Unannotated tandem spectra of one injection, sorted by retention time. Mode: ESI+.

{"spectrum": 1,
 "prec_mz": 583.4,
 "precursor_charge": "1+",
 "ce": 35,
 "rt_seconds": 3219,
 "mz": [181.2,197.3,203.3,207.3,209.4,221.3,225.2,246.9,249.2,261.2,273.3,287.3,291.0,301.3,331.4,357.4,359.3,375.4,377.3,385.3,399.3,403.3,425.3,491.4,499.5,509.4,547.4,565.4],
 "height": [5,4,5,7,4,15,4,4,4,7,5,6,4,7,5,5,6,9,7,4,4,11,10,41,4,7,12,100]}

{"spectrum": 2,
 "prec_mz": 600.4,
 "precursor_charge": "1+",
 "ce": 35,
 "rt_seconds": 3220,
 "mz": [209.2,221.3,222.2,233.3,234.6,247.2,287.3,288.2,311.2,352.2,365.2,366.3,377.3,378.3,391.3,392.4,414.3,419.2,420.4,441.5,442.2,490.4,507.3,508.4,520.3,564.3,581.5,582.3],
 "height": [6,21,13,8,6,6,6,5,5,6,8,5,6,6,7,7,6,8,5,5,5,10,39,100,5,8,21,55]}

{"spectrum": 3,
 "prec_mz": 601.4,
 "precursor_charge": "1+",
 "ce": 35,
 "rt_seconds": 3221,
 "mz": [210.2,221.3,222.3,223.3,224.3,299.2,300.3,314.3,353.1,365.2,378.3,379.1,389.3,392.3,393.3,417.3,433.3,442.2,443.2,491.2,507.1,508.4,509.3,521.4,545.3,565.5,582.5,583.4],
 "height": [7,18,18,11,7,9,7,7,11,8,8,9,7,8,9,9,7,6,7,10,7,39,96,7,8,16,17,100]}

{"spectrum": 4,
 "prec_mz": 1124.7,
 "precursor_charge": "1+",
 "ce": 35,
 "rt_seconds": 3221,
 "mz": [995.6,1038.6,1065.8,1066.6,1096.5,1106.6],
 "height": [7,5,9,100,4,25]}

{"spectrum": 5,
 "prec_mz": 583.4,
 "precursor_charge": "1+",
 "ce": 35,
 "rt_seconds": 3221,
 "mz": [207.2,209.1,221.1,223.2,247.3,261.2,271.2,275.1,297.2,299.1,301.3,311.2,329.2,349.2,357.3,375.3,377.3,385.4,402.9,403.5,425.4,464.4,477.3,491.2,509.3,527.3,547.4,565.3],
 "height": [5,5,23,5,7,6,5,4,5,6,6,5,5,6,5,20,9,7,5,7,6,5,7,44,4,4,12,100]}

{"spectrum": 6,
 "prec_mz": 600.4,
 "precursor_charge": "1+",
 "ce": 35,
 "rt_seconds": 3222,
 "mz": [207.2,209.2,221.1,222.2,223.3,233.3,237.4,247.2,286.3,299.2,314.4,364.3,366.4,377.3,378.4,388.2,392.4,420.3,432.3,442.4,507.3,508.4,520.3,526.3,544.3,564.3,581.6,582.4],
 "height": [11,8,24,10,7,8,7,9,10,7,7,8,8,9,7,10,18,12,8,8,34,100,8,7,6,14,16,63]}

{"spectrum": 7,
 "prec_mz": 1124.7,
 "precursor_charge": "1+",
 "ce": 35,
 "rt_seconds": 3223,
 "mz": [864.4,899.6,994.6,995.7,1038.6,1065.8,1066.6,1096.6,1105.6,1106.6],
 "height": [3,2,3,7,5,41,100,4,7,28]}

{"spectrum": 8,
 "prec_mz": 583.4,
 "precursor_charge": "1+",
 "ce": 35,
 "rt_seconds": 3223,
 "mz": [199.3,203.2,207.2,209.2,221.2,239.2,249.3,275.3,283.3,287.5,289.1,317.5,349.4,375.1,379.3,385.3,390.3,403.4,413.3,423.3,425.5,463.7,473.3,490.8,491.5,509.4,547.3,565.3],
 "height": [6,5,6,8,17,4,5,7,4,8,5,5,4,9,7,6,5,10,7,4,6,4,5,6,35,6,12,100]}

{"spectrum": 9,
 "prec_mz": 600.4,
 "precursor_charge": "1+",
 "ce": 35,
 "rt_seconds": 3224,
 "mz": [182.7,209.2,221.2,222.3,233.2,237.3,277.3,281.4,314.3,352.3,365.2,366.2,374.3,377.6,378.4,388.4,391.3,392.3,414.4,420.4,432.4,441.7,507.3,508.4,544.4,564.3,581.5,582.4],
 "height": [12,9,59,26,12,11,11,10,9,12,11,9,9,9,16,12,13,18,9,16,12,10,31,100,15,12,20,89]}

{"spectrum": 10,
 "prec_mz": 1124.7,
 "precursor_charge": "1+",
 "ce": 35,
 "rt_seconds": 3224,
 "mz": [864.5,995.5,1038.6,1062.6,1065.8,1066.7,1096.7,1105.9,1106.7],
 "height": [2,8,5,2,26,100,4,5,24]}

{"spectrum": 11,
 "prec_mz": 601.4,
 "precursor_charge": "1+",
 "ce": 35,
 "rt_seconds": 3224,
 "mz": [207.3,209.2,221.2,222.3,223.3,233.2,275.4,287.2,300.3,301.3,315.3,323.2,326.3,375.4,378.4,379.5,393.2,417.3,419.4,420.4,421.4,507.4,508.3,509.3,545.3,565.5,582.3,583.4],
 "height": [9,10,40,31,11,8,10,8,15,9,8,8,7,10,9,11,8,8,8,10,11,10,42,98,11,15,31,100]}

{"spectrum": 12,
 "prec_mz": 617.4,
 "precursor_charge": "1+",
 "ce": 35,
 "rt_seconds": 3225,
 "mz": [187.0,209.3,221.3,222.4,233.1,247.2,251.1,261.3,263.5,271.2,281.2,285.1,286.3,296.3,311.3,313.2,323.3,340.4,373.5,397.6,415.5,431.4,435.4,501.5,525.3,557.5,581.3,599.4],
 "height": [5,9,14,7,5,5,6,5,6,6,8,5,23,5,6,9,6,5,10,5,8,6,5,5,27,6,17,100]}

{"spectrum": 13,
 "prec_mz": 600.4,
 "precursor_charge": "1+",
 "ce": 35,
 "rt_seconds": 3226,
 "mz": [197.2,209.2,221.1,222.2,233.2,235.3,248.2,273.2,274.3,286.2,299.4,300.4,365.3,377.3,378.3,387.3,391.2,392.3,398.2,419.6,420.5,432.3,507.2,508.3,520.3,564.4,581.4,582.4],
 "height": [8,15,40,21,10,11,8,10,9,10,9,12,12,14,11,7,8,16,8,16,10,16,31,100,8,16,12,99]}

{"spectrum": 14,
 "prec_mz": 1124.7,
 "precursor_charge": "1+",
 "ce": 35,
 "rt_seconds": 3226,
 "mz": [864.5,994.6,995.6,1038.6,1065.8,1066.6,1096.6,1105.8,1106.7],
 "height": [2,3,8,4,43,100,3,10,25]}

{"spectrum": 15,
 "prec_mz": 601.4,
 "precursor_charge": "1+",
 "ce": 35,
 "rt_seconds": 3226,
 "mz": [209.2,210.1,221.2,222.2,223.4,225.2,247.2,249.2,299.3,300.4,314.3,375.4,377.4,391.3,392.3,420.5,421.3,432.3,433.4,507.4,508.3,509.4,521.4,544.5,545.3,565.4,582.2,583.3],
 "height": [8,8,34,20,14,9,9,9,9,13,8,8,8,13,11,12,13,12,13,10,25,50,15,8,9,13,17,100]}

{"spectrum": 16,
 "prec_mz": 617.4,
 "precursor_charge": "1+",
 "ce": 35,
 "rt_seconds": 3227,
 "mz": [203.4,207.1,221.1,222.1,225.3,233.3,247.4,286.1,287.1,296.2,297.1,299.2,300.3,313.3,339.3,341.4,369.6,377.3,379.2,390.9,431.3,489.5,525.4,557.4,559.3,581.3,598.8,599.4],
 "height": [6,6,11,10,5,9,6,10,6,5,4,6,4,4,7,4,5,7,4,4,6,4,17,9,5,20,8,100]}

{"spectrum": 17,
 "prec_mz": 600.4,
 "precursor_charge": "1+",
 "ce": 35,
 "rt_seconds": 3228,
 "mz": [197.2,209.2,221.2,222.3,233.2,237.2,247.1,281.1,299.3,300.3,313.4,360.3,365.3,378.3,391.4,392.3,419.3,420.4,431.2,432.3,442.4,490.5,507.3,508.3,563.8,564.5,581.5,582.4],
 "height": [8,9,58,23,9,10,8,8,10,10,10,9,12,9,12,16,16,12,7,11,12,7,23,92,9,11,30,100]}

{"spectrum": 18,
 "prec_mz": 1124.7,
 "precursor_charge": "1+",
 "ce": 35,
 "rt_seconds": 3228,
 "mz": [864.5,994.8,995.6,1038.6,1065.8,1066.7,1096.6,1105.8,1106.7],
 "height": [2,3,7,4,31,100,4,6,27]}

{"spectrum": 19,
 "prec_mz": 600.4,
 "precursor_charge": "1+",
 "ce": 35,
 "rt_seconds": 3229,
 "mz": [195.2,207.2,209.2,221.1,222.2,223.3,237.3,247.3,299.3,300.3,313.2,377.2,378.3,391.3,392.3,419.3,420.3,431.3,432.4,441.1,507.3,508.4,520.5,542.5,544.3,564.5,581.4,582.3],
 "height": [9,14,11,45,22,14,10,12,13,9,10,16,15,20,16,18,23,12,11,12,29,81,9,11,14,16,49,100]}

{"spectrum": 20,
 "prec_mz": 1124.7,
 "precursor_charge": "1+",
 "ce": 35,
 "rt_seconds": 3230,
 "mz": [995.6,1038.6,1066.6,1067.5,1096.6,1106.7],
 "height": [6,3,100,2,4,24]}

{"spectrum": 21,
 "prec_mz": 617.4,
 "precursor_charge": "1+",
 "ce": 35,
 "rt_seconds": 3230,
 "mz": [207.2,209.3,218.9,221.2,225.3,233.5,277.3,286.1,287.2,299.5,313.3,314.3,367.6,373.1,377.3,379.3,391.3,393.3,395.4,405.0,417.3,525.3,557.3,559.4,581.4,595.3,599.4,601.3],
 "height": [7,9,5,17,5,6,7,16,10,11,7,6,6,5,5,11,27,5,6,7,4,14,6,10,24,5,100,5]}

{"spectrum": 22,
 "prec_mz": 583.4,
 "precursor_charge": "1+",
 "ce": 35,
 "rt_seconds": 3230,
 "mz": [197.3,203.3,207.2,208.9,211.3,221.2,223.2,235.3,239.4,247.3,261.1,265.3,275.2,279.3,283.2,285.1,295.2,297.3,309.3,357.2,375.4,385.2,403.3,491.4,503.4,509.4,547.4,565.3],
 "height": [3,4,2,2,3,11,3,3,3,3,2,4,3,3,2,3,3,3,4,7,10,6,8,15,4,7,10,100]}

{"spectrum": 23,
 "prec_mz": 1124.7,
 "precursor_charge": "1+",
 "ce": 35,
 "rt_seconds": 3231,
 "mz": [995.0,995.6,1038.5,1066.0,1066.6,1096.5,1106.6],
 "height": [2,7,4,17,100,4,30]}

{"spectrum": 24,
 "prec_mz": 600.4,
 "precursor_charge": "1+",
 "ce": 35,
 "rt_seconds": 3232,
 "mz": [197.2,221.2,222.3,233.1,247.3,287.3,299.2,352.3,365.3,366.3,377.3,391.2,392.3,414.3,418.6,419.3,420.2,431.4,432.3,490.4,507.4,508.3,541.2,542.3,544.4,564.4,581.5,582.4],
 "height": [12,51,14,10,14,12,11,11,13,10,12,11,17,13,10,18,17,16,13,9,43,63,10,14,14,14,61,100]}

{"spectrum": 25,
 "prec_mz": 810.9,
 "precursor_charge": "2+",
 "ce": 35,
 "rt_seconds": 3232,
 "mz": [308.2,421.1,456.2,538.3,666.0,680.0,680.9,722.4,723.1,727.5,736.5,737.5,788.1,793.0,793.7,994.5,1065.5,1066.5,1164.6,1165.5,1166.6,1221.6,1222.5],
 "height": [3,2,3,2,13,52,6,10,6,5,100,9,19,5,2,3,9,4,15,9,3,7,4]}

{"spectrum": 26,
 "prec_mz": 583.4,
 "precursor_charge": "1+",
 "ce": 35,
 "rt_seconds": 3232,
 "mz": [185.3,203.3,209.2,221.2,235.3,261.3,263.2,265.4,275.2,279.3,297.3,319.3,329.2,347.2,357.2,361.3,375.3,385.5,403.3,491.3,509.3,527.3,547.3,565.3],
 "height": [2,3,3,11,3,2,3,3,3,4,3,2,3,3,8,3,10,4,14,10,5,4,12,100]}

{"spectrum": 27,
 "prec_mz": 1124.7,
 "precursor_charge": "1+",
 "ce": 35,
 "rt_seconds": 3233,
 "mz": [995.6,1038.6,1066.5,1096.7,1106.7],
 "height": [7,3,100,4,22]}

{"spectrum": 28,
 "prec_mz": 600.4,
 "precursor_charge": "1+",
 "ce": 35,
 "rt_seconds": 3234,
 "mz": [203.1,209.2,221.2,222.2,223.2,233.2,248.3,263.4,299.2,365.3,373.2,377.2,378.4,391.4,392.3,420.3,431.2,432.3,507.4,508.4,520.4,541.4,542.3,544.2,563.5,564.4,581.4,582.4],
 "height": [9,17,37,14,10,11,10,9,15,19,9,17,14,12,13,14,15,12,34,65,9,10,9,12,9,15,50,100]}

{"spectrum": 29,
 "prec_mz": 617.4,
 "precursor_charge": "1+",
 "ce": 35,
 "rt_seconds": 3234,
 "mz": [199.4,209.2,221.4,223.3,227.0,233.3,265.2,273.3,286.3,287.2,296.4,301.1,303.7,311.6,339.3,365.2,387.3,392.4,395.2,405.2,431.5,453.4,525.2,537.3,554.3,581.4,599.3,600.4],
 "height": [5,12,8,6,8,6,8,7,11,7,5,6,9,7,7,6,6,7,5,13,5,8,13,6,6,13,100,7]}

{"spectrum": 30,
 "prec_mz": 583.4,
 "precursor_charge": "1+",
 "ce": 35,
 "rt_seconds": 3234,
 "mz": [203.3,207.3,209.2,211.3,221.2,235.2,249.2,265.3,277.3,283.2,287.3,289.2,347.5,357.3,375.2,385.2,403.3,491.3,503.3,509.2,527.5,547.5,565.3],
 "height": [2,2,3,3,11,3,3,4,2,2,3,2,2,6,10,4,9,8,3,6,3,13,100]}

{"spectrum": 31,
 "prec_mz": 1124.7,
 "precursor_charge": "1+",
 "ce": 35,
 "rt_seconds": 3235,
 "mz": [864.5,995.6,1038.7,1066.5,1096.6,1106.6],
 "height": [2,5,3,100,3,24]}

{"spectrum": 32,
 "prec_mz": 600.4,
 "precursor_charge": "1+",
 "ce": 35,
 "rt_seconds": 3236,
 "mz": [209.3,221.2,222.2,223.2,233.2,275.3,299.4,364.9,366.4,377.4,391.4,392.2,418.4,419.5,420.4,432.3,441.4,506.4,507.4,508.4,541.8,542.5,544.3,563.7,564.5,581.6,582.4,583.1],
 "height": [10,33,12,8,10,8,8,11,11,9,10,17,13,8,9,15,8,9,18,50,11,14,12,13,21,16,100,9]}

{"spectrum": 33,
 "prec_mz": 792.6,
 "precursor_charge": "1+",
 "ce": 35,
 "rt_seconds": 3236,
 "mz": [235.9,289.1,307.6,317.3,335.6,357.4,397.2,399.5,461.2,470.5,479.1,489.5,510.4,514.7,525.2,585.4,595.5,613.0,613.6,699.4,703.8,732.6,733.9,757.3,762.6,772.7,773.6,775.0],
 "height": [6,6,6,4,11,5,10,5,5,6,12,6,5,12,7,12,26,36,100,6,9,13,18,22,6,13,24,18]}

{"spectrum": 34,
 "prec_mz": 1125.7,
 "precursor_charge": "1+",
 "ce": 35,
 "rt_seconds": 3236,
 "mz": [995.8,996.6,1039.6,1063.6,1066.0,1066.9,1067.6,1097.6,1106.8,1107.6],
 "height": [4,6,4,2,6,32,100,4,6,26]}

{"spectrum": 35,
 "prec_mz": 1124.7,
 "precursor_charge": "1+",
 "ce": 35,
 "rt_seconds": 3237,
 "mz": [995.6,1038.5,1066.6,1096.6,1106.6],
 "height": [6,3,100,3,22]}

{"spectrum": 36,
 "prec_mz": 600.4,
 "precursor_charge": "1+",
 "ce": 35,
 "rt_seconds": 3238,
 "mz": [197.2,203.1,207.0,209.3,210.2,221.2,222.2,233.3,247.3,287.2,288.3,299.4,300.3,377.3,378.2,391.3,392.2,414.4,420.3,432.2,442.2,468.3,507.2,508.3,544.2,564.2,581.5,582.4],
 "height": [11,9,12,11,9,42,11,10,14,8,10,10,10,12,11,7,24,10,13,10,11,8,16,69,8,14,22,100]}

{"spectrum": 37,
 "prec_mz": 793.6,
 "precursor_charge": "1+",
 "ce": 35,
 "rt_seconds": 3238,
 "mz": [324.4,335.4,341.0,344.2,445.3,453.6,471.4,498.2,505.4,510.0,540.8,582.9,585.6,592.7,613.7,614.6,617.3,631.1,677.6,705.1,708.4,733.8,734.5,747.4,757.9,774.8,775.6,776.5],
 "height": [6,7,9,15,5,5,19,5,6,5,17,5,8,7,31,100,17,8,5,6,7,9,7,17,24,14,9,9]}

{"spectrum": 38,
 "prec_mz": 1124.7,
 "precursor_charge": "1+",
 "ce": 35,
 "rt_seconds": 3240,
 "mz": [864.6,994.6,995.6,1038.6,1065.8,1066.6,1067.6,1096.6,1105.8,1106.6],
 "height": [2,3,9,4,38,100,2,4,6,29]}

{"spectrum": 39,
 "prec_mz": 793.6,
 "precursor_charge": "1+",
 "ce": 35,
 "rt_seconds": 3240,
 "mz": [335.2,336.3,378.0,417.1,430.4,436.3,437.5,439.3,471.7,498.6,504.8,553.7,560.7,561.8,595.7,596.5,613.3,614.5,615.6,617.5,681.6,722.8,733.7,747.4,758.3,775.1,776.2,777.7],
 "height": [10,4,4,9,4,4,4,9,3,4,5,14,10,6,4,5,7,100,5,5,7,5,5,10,4,23,13,5]}

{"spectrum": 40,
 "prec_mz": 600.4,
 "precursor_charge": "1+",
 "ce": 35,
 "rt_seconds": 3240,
 "mz": [181.2,210.2,221.2,222.3,223.4,249.2,271.2,282.2,286.3,287.2,300.2,365.3,374.4,376.3,377.3,378.3,391.3,392.4,419.3,420.3,432.2,442.4,507.2,508.2,542.2,564.4,581.6,582.3],
 "height": [11,10,42,27,9,9,8,8,9,8,11,10,10,11,9,12,12,13,13,18,20,10,35,83,13,11,25,100]}

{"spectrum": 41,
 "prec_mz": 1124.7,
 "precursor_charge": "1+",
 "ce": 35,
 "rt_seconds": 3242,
 "mz": [864.4,994.7,995.6,1038.5,1062.6,1065.7,1066.6,1096.7,1106.0,1106.7],
 "height": [3,2,6,4,2,10,100,4,2,29]}

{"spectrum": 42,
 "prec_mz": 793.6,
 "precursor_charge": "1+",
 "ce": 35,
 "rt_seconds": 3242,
 "mz": [239.1,307.3,313.3,333.2,335.1,336.4,396.4,402.2,446.2,462.7,470.8,501.6,522.8,540.7,544.0,595.3,596.5,613.5,614.5,680.5,692.7,721.5,727.4,739.6,747.4,758.4,775.3,778.5],
 "height": [7,5,5,6,10,9,3,5,3,4,7,5,7,6,3,7,25,28,100,8,9,5,10,4,4,5,8,5]}

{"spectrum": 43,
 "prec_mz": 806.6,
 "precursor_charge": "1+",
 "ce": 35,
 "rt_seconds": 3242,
 "mz": [241.2,259.4,261.3,317.2,333.3,335.3,337.4,351.3,369.4,473.4,489.3,503.4,515.5,521.3,529.6,531.3,539.5,543.2,548.0,557.4,595.4,613.4],
 "height": [2,5,3,5,6,43,13,2,2,2,3,7,3,12,3,2,5,2,5,3,30,100]}

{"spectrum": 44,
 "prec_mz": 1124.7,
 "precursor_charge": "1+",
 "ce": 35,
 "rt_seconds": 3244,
 "mz": [995.1,995.8,1038.7,1066.5,1096.7,1106.1,1106.8],
 "height": [3,4,4,100,3,3,23]}

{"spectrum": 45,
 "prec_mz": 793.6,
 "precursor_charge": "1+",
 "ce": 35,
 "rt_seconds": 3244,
 "mz": [335.5,336.5,373.3,390.2,393.1,458.1,502.2,503.4,510.5,530.5,581.1,586.5,588.7,595.5,596.4,611.7,613.3,614.4,719.8,733.7,734.9,741.9,747.2,757.9,761.4,765.4,774.6,775.8],
 "height": [12,9,5,4,8,5,9,8,4,10,10,4,4,14,8,5,14,100,10,17,5,5,5,9,8,5,16,6]}

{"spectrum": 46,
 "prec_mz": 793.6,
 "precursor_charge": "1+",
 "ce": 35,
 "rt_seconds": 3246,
 "mz": [313.4,335.2,347.3,404.5,424.6,435.2,436.0,443.2,482.6,497.3,504.5,512.4,518.3,528.3,530.6,582.1,586.2,595.0,596.6,613.7,614.6,646.3,686.7,698.1,733.6,758.3,774.5,775.1],
 "height": [5,5,9,6,4,4,6,9,6,5,14,7,4,8,4,6,8,4,30,35,100,4,5,8,8,4,19,4]}

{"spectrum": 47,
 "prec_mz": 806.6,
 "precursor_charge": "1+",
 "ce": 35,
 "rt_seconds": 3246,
 "mz": [259.4,261.3,317.4,333.3,335.3,337.3,489.3,503.5,517.5,521.5,529.4,539.3,543.5,548.0,577.6,595.3,613.4],
 "height": [3,4,2,6,37,9,3,7,2,10,2,4,3,6,3,33,100]}

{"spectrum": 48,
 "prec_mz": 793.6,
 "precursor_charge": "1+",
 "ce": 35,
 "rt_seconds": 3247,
 "mz": [335.7,409.5,416.2,422.3,423.3,482.4,490.2,493.3,495.5,510.5,515.5,516.4,528.7,529.6,595.3,596.6,613.5,614.5,617.2,629.5,725.7,733.5,734.3,740.4,758.6,773.3,774.3,775.1],
 "height": [11,8,7,5,7,10,4,5,8,12,10,5,8,7,13,15,89,100,5,8,4,14,9,26,8,13,8,6]}

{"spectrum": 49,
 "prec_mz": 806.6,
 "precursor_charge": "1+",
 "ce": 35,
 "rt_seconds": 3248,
 "mz": [241.4,259.3,261.2,317.3,333.3,335.3,337.3,485.4,489.3,503.5,517.2,521.5,529.6,539.5,543.5,548.2,595.5,613.4],
 "height": [3,3,5,4,8,38,8,2,2,7,3,7,3,4,4,2,35,100]}

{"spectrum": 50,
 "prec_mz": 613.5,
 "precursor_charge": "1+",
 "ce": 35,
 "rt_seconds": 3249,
 "mz": [185.3,199.1,241.3,261.3,285.2,333.3,335.4,337.3,447.6,448.2,475.3,477.4,489.4,491.4,503.4,515.4,517.5,521.4,529.3,531.4,539.5,543.4,555.4,557.4,559.4,571.5,577.4,595.5],
 "height": [4,5,4,6,4,7,9,13,5,15,8,4,12,4,20,5,7,47,7,5,27,9,4,11,5,5,10,100]}

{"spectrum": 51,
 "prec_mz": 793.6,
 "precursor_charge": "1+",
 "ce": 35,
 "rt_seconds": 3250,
 "mz": [232.6,236.3,283.3,317.1,336.5,417.3,423.3,482.6,500.4,502.2,512.3,522.4,541.4,543.5,558.3,596.4,613.6,614.4,727.9,733.8,735.5,757.5,758.3,765.8,774.8,775.6],
 "height": [5,3,2,8,4,2,2,5,2,2,4,2,8,15,7,8,45,100,11,23,4,3,14,4,7,17]}

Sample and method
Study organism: Spinacia oleracea
Mass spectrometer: LTQ-FT (Thermo Fisher Scientific)
Run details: organism: Spinacia oleracea; cultivar: Nihon; tissue: leaf
Data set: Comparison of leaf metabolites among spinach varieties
